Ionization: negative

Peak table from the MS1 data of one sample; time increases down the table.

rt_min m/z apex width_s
11.47 315.073 2.1e3 13
11.52 160.957 3.6e3 13
11.70 947.351 3.4e3 22
11.70 731.418 2.3e3 19
11.79 417.105 2.4e3 11
11.83 299.078 2.1e4 13
11.83 367.065 9.3e3 13
11.83 519.048 7.6e3 16
11.83 648.188 5.8e3 16
11.83 413.071 5.5e3 13
11.83 599.163 3.3e3 11
11.83 335.054 3.1e3 13
11.83 435.053 2.5e3 13
11.92 232.059 2.7e3 13
12.01 1213.681 3.2e3 485
12.01 530.110 2.4e3 11
12.01 677.196 2.2e3 11
12.16 160.957 4.6e3 85
12.20 438.932 2.7e3 509
12.25 685.185 2.8e3 14
12.29 207.060 3.6e3 123
12.53 432.072 6.0e3 11
12.57 440.929 3.3e3 499
12.66 264.968 5.5e3 910
12.75 307.130 3.3e3 14
12.80 341.092 9.3e3 14
12.80 727.196 2.7e3 14
12.84 293.124 2.5e4 14
12.84 361.112 7.1e3 14
12.84 339.130 6.7e3 14
12.84 513.095 4.5e3 14
12.84 642.236 2.6e3 14
12.84 219.966 2.2e3 223
12.89 345.119 9.5e3 14
12.89 335.099 3.3e3 16
12.89 413.107 2.1e3 16
13.07 317.088 2.8e3 69
13.11 160.957 4.0e3 11
13.11 266.965 3.6e3 581
13.21 611.184 4.0e3 14
13.39 160.957 4.1e3 39
13.39 584.109 3.4e3 11
13.39 1135.664 2.2e3 494
13.48 533.152 2.4e3 14
13.58 261.008 4.7e3 15
13.58 331.104 2.2e3 15
13.68 293.125 2.1e3 25
13.73 411.143 2.7e3 11
13.77 359.099 3.9e3 14
13.82 523.132 2.5e3 13
13.86 669.191 2.6e3 16
13.91 597.292 1.2e4 13
13.91 749.275 5.8e3 11
13.91 565.282 5.8e3 13
13.91 264.653 5.4e3 13
13.91 643.298 5.3e3 11
13.91 551.287 4.6e3 13
13.91 665.280 2.7e3 11
13.91 609.231 2.5e3 11
13.91 878.417 2.5e3 11
13.91 611.229 2.3e3 13
13.91 176.436 2.3e3 13
13.95 249.125 5.5e3 14
14.09 160.957 4.4e3 25
14.13 697.174 6.0e3 14
14.18 757.317 8.6e3 12
14.23 371.135 4.0e3 82
14.38 568.073 6.1e3 990
14.48 392.150 2.3e3 17
14.52 535.168 1.1e4 14
14.52 1099.687 3.1e3 910
14.61 1028.352 2.7e3 16
14.61 982.346 2.6e3 11
14.66 790.281 5.3e3 14
14.70 403.162 1.3e4 17
14.70 329.088 8.1e3 17
14.70 390.135 4.9e3 17
14.70 397.076 2.8e3 17
14.70 471.149 2.2e3 17
14.80 351.130 2.6e3 18
14.85 317.088 9.4e3 15
14.85 429.066 2.1e3 15
14.95 394.173 3.5e3 15
15.00 373.115 3.1e3 15
15.00 476.099 2.2e3 15
15.09 820.290 4.8e3 14
15.14 263.114 2.2e3 20
15.19 162.954 3.2e3 301
15.23 443.193 2.0e4 74
15.23 365.019 6.3e3 71
15.23 511.181 3.4e3 71
15.28 342.088 5.4e3 14
15.28 501.132 3.3e3 14
15.37 491.142 2.4e3 88
15.42 387.130 9.5e3 19
15.46 716.189 5.0e3 11
15.55 866.297 1.2e4 11
15.55 820.291 9.8e3 11
15.60 395.193 4.8e3 17
15.60 477.162 4.1e3 80
15.60 357.120 2.3e3 71
15.60 281.124 2.2e3 17
15.70 515.142 4.2e3 83
15.70 371.099 3.3e3 71
15.80 291.135 1.0e4 15
15.80 716.189 6.2e3 15
15.80 207.060 4.0e3 185
15.84 399.100 1.1e4 16
15.84 323.135 2.5e3 38
15.89 371.135 2.6e4 16
15.89 439.123 4.2e3 16
15.93 218.962 2.3e4 311
15.93 543.195 4.0e3 16
15.93 451.219 3.4e3 16
15.98 327.109 2.4e3 54
16.02 403.162 3.4e3 13
16.06 850.302 4.6e3 13
16.06 339.130 3.6e3 18
16.06 896.308 2.9e3 13
16.06 350.918 2.4e3 481
16.11 804.296 5.1e3 10
16.11 529.157 3.2e3 10
16.11 784.153 2.1e3 16
16.15 1146.696 2.6e4 1065
16.15 963.265 2.3e3 10
16.19 373.115 2.6e3 55
16.24 820.291 2.5e3 26
16.28 365.019 1.2e4 19
16.28 471.173 9.1e3 19
16.28 387.001 3.3e3 19
16.33 716.188 3.0e3 16
16.33 595.262 2.4e3 24
16.42 491.141 1.1e4 14
16.42 411.128 4.6e3 14
16.50 403.162 4.3e3 18
16.50 417.141 2.8e3 70
16.50 1148.702 2.7e3 891
16.54 337.114 3.2e3 15
16.71 218.962 2.4e4 88
16.71 685.146 5.1e3 15
16.71 887.395 3.5e3 12
16.71 479.170 3.4e3 15
16.71 147.732 3.1e3 12
16.75 511.181 2.4e4 15
16.75 663.164 1.1e4 15
16.75 221.597 6.6e3 12
16.75 579.169 5.0e3 12
16.75 792.305 4.1e3 17
16.75 573.152 3.4e3 15
16.75 465.175 2.4e3 17
16.75 527.155 2.2e3 15
16.84 341.088 2.1e4 15
16.84 561.058 2.5e3 13
16.84 455.081 2.2e3 13
16.88 162.954 3.4e3 65
16.92 343.104 1.1e4 33
16.92 902.254 4.5e3 15
16.92 527.236 2.2e3 15
16.92 411.092 2.1e3 31
16.97 387.130 1.9e4 15
16.97 359.135 1.1e4 15
16.97 405.141 3.6e3 15
16.97 455.118 3.0e3 15
16.97 395.112 2.6e3 462
17.01 431.157 6.5e3 16
17.01 545.150 6.4e3 16
17.01 271.070 6.1e3 18
17.01 651.127 4.9e3 16
17.01 203.083 3.7e3 21
17.01 445.035 2.1e3 16
17.05 465.105 3.1e3 67
17.05 249.088 3.0e3 21
17.09 515.142 1.8e4 13
17.09 321.146 9.2e3 15
17.14 357.120 1.3e4 15
17.18 371.099 2.4e4 18
17.18 323.135 1.6e4 15
17.18 790.281 4.5e3 13
17.18 289.166 3.2e3 18
17.18 285.062 3.1e3 15
17.18 391.123 2.7e3 18
17.18 547.061 2.6e3 90
17.18 401.146 2.5e3 13
17.18 439.087 2.4e3 15
17.22 329.088 4.0e3 18
17.27 449.110 4.2e3 31
17.31 902.256 1.1e4 13
17.35 549.184 2.5e3 16
17.35 924.237 2.1e3 13
17.40 307.140 4.0e3 16
17.40 554.136 3.7e3 13
17.40 442.137 3.4e3 13
17.40 451.220 2.7e3 16
17.44 327.109 1.4e4 16
17.44 417.141 1.1e4 13
17.44 373.115 1.1e4 16
17.44 395.097 5.4e3 16
17.48 395.193 1.1e4 18
17.48 547.080 3.0e3 18
17.48 349.187 3.0e3 16
17.48 463.181 2.6e3 18
17.48 549.077 2.5e3 16
17.53 903.247 7.3e3 8
17.53 949.252 4.0e3 13
17.53 405.178 2.6e3 19
17.57 289.166 3.9e3 16
17.66 365.146 2.4e3 16
17.71 405.050 3.5e3 13
17.75 630.163 4.0e3 13
17.75 348.921 3.9e3 495
17.75 797.312 2.7e3 80
17.83 447.188 3.6e3 18
17.83 425.167 2.4e3 18
17.88 593.247 8.3e3 15
17.88 393.081 7.5e3 67
17.92 341.088 1.0e4 49
17.92 807.180 5.2e3 65
17.92 545.064 4.3e3 90
17.96 218.962 2.4e4 94
17.96 885.196 1.2e4 65
17.96 160.957 4.9e3 234
17.96 991.174 4.8e3 60
17.96 839.190 3.8e3 62
17.96 408.606 3.2e3 60
17.96 385.602 2.5e3 62
18.00 902.256 6.2e3 18
18.00 373.115 5.3e3 15
18.00 674.205 3.5e3 93
18.04 325.093 1.7e4 90
18.04 433.136 4.2e3 15
18.09 369.120 2.1e3 56
18.13 625.143 5.8e3 62
18.13 671.149 4.4e3 67
18.13 389.146 3.9e3 16
18.18 663.157 3.6e3 67
18.22 457.194 1.3e4 18
18.22 525.182 2.1e3 15
18.26 411.092 9.3e3 15
18.26 563.074 5.9e3 15
18.26 820.291 5.8e3 13
18.26 692.215 4.1e3 15
18.26 585.056 2.8e3 18
18.26 669.206 2.3e3 15
18.26 171.552 2.3e3 15
18.26 345.120 2.2e3 18
18.39 359.135 5.6e3 15
18.39 447.152 3.1e3 50
18.43 593.247 9.9e3 18
18.43 686.178 4.8e3 13
18.43 579.195 3.0e3 13
18.52 465.105 1.3e4 15
18.52 489.162 2.7e3 13
18.60 700.195 2.5e3 13
18.64 293.124 2.8e3 18
18.73 902.255 5.1e3 12
18.77 703.283 2.3e3 17
18.81 395.193 1.9e4 19
18.81 463.181 3.0e3 17
18.81 569.158 2.8e3 15
18.85 455.098 5.5e3 13
18.88 850.301 3.1e3 11
18.92 160.957 6.0e3 59
18.92 1061.161 3.2e3 12
18.95 807.178 2.6e4 12
18.95 991.173 2.6e4 10
18.95 839.190 2.2e4 10
18.95 408.604 1.8e4 10
18.95 385.601 1.3e4 10
18.95 272.405 8.2e3 10
18.95 953.183 7.3e3 10
18.95 851.128 7.2e3 10
18.95 1120.315 6.5e3 10
18.95 947.166 6.3e3 10
18.95 257.070 5.4e3 12
18.95 901.167 5.2e3 10
18.95 1059.160 4.3e3 10
18.95 1125.299 4.3e3 10
18.95 875.167 4.2e3 10
18.95 609.148 3.1e3 10
18.95 870.117 2.2e3 8
18.98 887.249 6.3e3 10
18.98 933.256 6.0e3 10
18.98 403.125 3.0e3 17
19.02 461.131 4.0e3 12
19.02 865.301 3.7e3 495
19.02 357.119 3.3e3 15
19.02 686.178 2.9e3 12
19.05 797.311 1.3e4 11
19.05 593.247 5.7e3 15
19.05 401.109 3.4e3 11
19.09 625.143 2.7e4 11
19.09 671.148 2.0e4 11
19.09 739.136 3.1e3 11
19.13 331.104 2.1e3 21
19.20 218.962 2.3e4 40
19.20 724.182 3.1e3 73
19.27 673.177 2.1e4 12
19.27 461.068 8.8e3 19
19.27 361.070 8.2e3 19
19.27 455.051 6.6e3 16
19.27 185.550 4.5e3 16
19.27 523.039 3.0e3 19
19.27 939.493 3.0e3 19
19.27 977.298 2.9e3 8
19.27 589.215 2.8e3 12
19.27 439.086 2.8e3 16
19.27 1155.426 2.5e3 19
19.27 108.365 2.5e3 14
19.27 405.019 2.4e3 14
19.27 549.056 2.3e3 16
19.27 735.147 2.2e3 10
19.27 123.700 2.2e3 14
19.30 545.063 2.7e4 16
19.30 674.204 1.8e4 19
19.30 701.172 1.5e4 19
19.30 567.045 1.1e4 19
19.30 162.547 5.6e3 16
19.30 696.186 5.3e3 22
19.30 163.040 4.7e3 16
19.30 383.052 4.3e3 16
19.30 741.164 3.5e3 14
19.30 347.075 3.5e3 16
19.30 409.055 2.9e3 16
19.30 687.171 2.8e3 12
19.30 407.018 2.3e3 14
19.33 191.056 9.9e3 83
19.33 677.231 4.3e3 14
19.33 880.236 3.0e3 19
19.33 667.189 2.9e3 12
19.33 699.213 2.2e3 14
19.37 695.220 3.4e3 12
19.37 1041.645 2.7e3 71
19.40 437.107 3.9e3 16
19.43 369.119 1.1e4 14
19.43 415.125 5.7e3 18
19.43 729.167 3.9e3 37
19.43 589.089 2.3e3 16
19.43 723.215 2.2e3 12
19.46 663.156 1.3e4 14
19.46 297.585 4.9e3 14
19.50 387.167 1.1e4 16
19.50 409.076 5.1e3 14
19.50 695.185 5.0e3 16
19.50 457.100 3.5e3 60
19.50 731.143 2.4e3 14
19.53 621.117 4.7e3 17
19.53 623.113 3.3e3 12
19.57 365.182 9.3e3 13
19.57 515.139 5.6e3 17
19.57 401.146 5.1e3 15
19.57 755.242 4.0e3 17
19.57 567.195 2.3e3 56
19.60 419.118 7.6e3 15
19.60 705.227 5.9e3 17
19.60 727.209 3.0e3 24
19.60 175.565 2.2e3 15
19.60 700.242 2.2e3 17
19.64 571.101 3.0e3 15
19.80 872.243 8.1e3 14
19.80 160.957 5.0e3 49
19.84 343.104 3.0e3 21
19.95 570.130 6.3e3 13
19.95 404.150 2.9e3 87
19.99 377.107 1.4e4 20
19.99 483.084 1.1e4 20
19.99 485.081 7.4e3 20
19.99 612.225 7.1e3 23
19.99 617.211 6.9e3 20
19.99 117.697 3.2e3 64
19.99 154.560 3.1e3 18
19.99 551.072 3.1e3 18
19.99 445.095 3.0e3 23
19.99 299.091 3.0e3 23
19.99 573.241 2.2e3 13
20.02 399.094 1.0e4 18
20.02 641.175 7.5e3 16
20.02 411.047 2.7e3 75
20.02 361.151 2.1e3 13
20.06 421.076 2.5e4 97
20.06 707.186 1.8e4 11
20.06 375.070 1.6e4 75
20.06 573.059 1.1e4 97
20.06 702.199 9.1e3 99
20.06 176.544 7.6e3 20
20.06 595.041 7.3e3 104
20.06 489.064 5.2e3 104
20.06 483.047 4.6e3 47
20.06 463.147 3.1e3 18
20.06 593.153 3.1e3 56
20.06 437.042 2.8e3 18
20.06 389.065 2.3e3 97
20.17 791.184 5.9e3 51
20.17 377.605 3.7e3 51
20.17 623.185 2.8e3 43
20.25 869.201 1.3e4 51
20.25 975.179 4.9e3 51
20.29 435.188 3.3e3 16
20.29 823.195 2.4e3 51
20.37 433.115 1.5e4 18
20.37 622.123 1.3e4 20
